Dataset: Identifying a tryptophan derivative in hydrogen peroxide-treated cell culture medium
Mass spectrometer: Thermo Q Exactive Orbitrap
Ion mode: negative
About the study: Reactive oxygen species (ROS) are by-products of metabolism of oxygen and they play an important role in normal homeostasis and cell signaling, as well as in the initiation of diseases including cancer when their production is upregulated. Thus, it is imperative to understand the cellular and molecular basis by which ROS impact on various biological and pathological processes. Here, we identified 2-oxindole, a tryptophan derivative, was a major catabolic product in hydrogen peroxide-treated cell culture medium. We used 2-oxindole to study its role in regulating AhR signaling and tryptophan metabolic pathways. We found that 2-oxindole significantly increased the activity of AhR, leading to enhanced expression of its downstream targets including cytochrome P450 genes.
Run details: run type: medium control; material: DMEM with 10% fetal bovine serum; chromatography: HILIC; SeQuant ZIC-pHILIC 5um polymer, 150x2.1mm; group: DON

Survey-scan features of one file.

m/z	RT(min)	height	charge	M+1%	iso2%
91.0051	26.12	2.7e4	-	-	-
238.8887	26.16	5.3e4	-	-	-
244.9057	26.21	9.0e4	-	-	-
101.9798	26.21	3.0e4	-	-	-
98.9657	26.23	3.2e4	-	-	-
310.8778	26.26	4.5e4	-	-	-
95.9846	26.37	7.7e4	-	-	-
98.9657	26.42	3.4e4	-	-	-
114.9354	26.44	8.0e4	-	-	-
94.9631	26.46	4.3e4	-	-	-
91.0054	26.46	2.9e4	-	-	-
294.9038	26.49	4.2e4	-	-	-
286.0471	26.51	5.8e4	1	18	-
194.9517	26.51	4.5e4	-	-	-
334.8967	26.51	2.5e4	-	-	-
93.0179	26.53	7.0e4	-	-	-
283.2644	26.56	3.1e4	1	22	-
114.9354	26.58	8.6e4	-	-	-
95.9846	26.60	2.9e4	-	-	-
94.9625	26.63	4.6e4	-	-	-
98.9657	26.70	4.1e4	-	-	-
174.9541	26.79	3.7e4	-	-	-
94.9967	26.88	4.4e4	-	-	-
95.9791	26.93	1.9e5	-	-	-
114.9353	26.93	8.3e4	-	-	-
96.9686	26.97	2.1e5	-	-	-
194.9392	27.04	2.7e4	-	-	-
93.0178	27.13	7.1e4	-	-	-
114.9353	27.16	8.3e4	-	-	-
92.0243	27.18	4.4e4	-	-	-
98.9657	27.18	3.4e4	-	-	-
84.0080	27.20	9.5e4	-	-	-
98.9657	27.25	3.9e4	-	-	-
93.0178	27.29	6.6e4	-	-	-
91.0369	27.34	2.8e4	-	-	-
93.0178	27.55	6.2e4	-	-	-
94.9967	27.59	3.8e4	-	-	-
114.9360	27.66	7.1e4	-	-	-
116.9585	27.69	6.8e4	-	-	-
98.9657	27.71	3.7e4	-	-	-
92.0243	27.78	4.5e4	-	-	-
93.0178	27.82	6.5e4	-	-	-
114.9357	28.06	6.5e4	-	-	-
116.9585	28.06	6.4e4	-	-	-
93.0179	28.06	6.2e4	-	-	-
114.9359	28.19	6.8e4	-	-	-
98.9658	28.19	3.7e4	-	-	-
174.9541	28.19	3.6e4	-	-	-
91.0055	28.19	2.4e4	-	-	-
116.9585	28.24	6.3e4	-	-	-
93.0179	28.31	6.1e4	-	-	-
93.0178	28.45	6.8e4	-	-	-
116.9585	28.45	6.1e4	-	-	-
98.9657	28.54	3.6e4	-	-	-
114.9352	28.63	6.6e4	-	-	-
194.9393	28.65	2.4e4	-	-	-
74.9927	28.68	2.4e5	-	-	-
91.0389	28.70	1.9e5	-	-	-
94.9632	28.75	3.8e4	-	-	-
94.9969	28.91	2.8e4	-	-	-
98.9657	28.93	4.1e4	-	-	-
93.0178	29.02	6.4e4	-	-	-
98.9657	29.02	3.9e4	-	-	-
91.0365	29.12	3.0e4	-	-	-
174.9541	29.14	3.9e4	-	-	-
93.0179	29.16	7.6e4	-	-	-
114.9358	29.23	7.6e4	-	-	-
255.2330	29.23	5.6e4	1	15	-
92.0243	29.25	5.7e4	-	-	-
194.9393	29.32	2.5e4	-	-	-
98.0237	29.37	5.9e4	-	-	-
98.9657	29.37	3.7e4	-	-	-
93.0179	29.67	7.5e4	-	-	-
93.0178	29.76	6.4e4	-	-	-
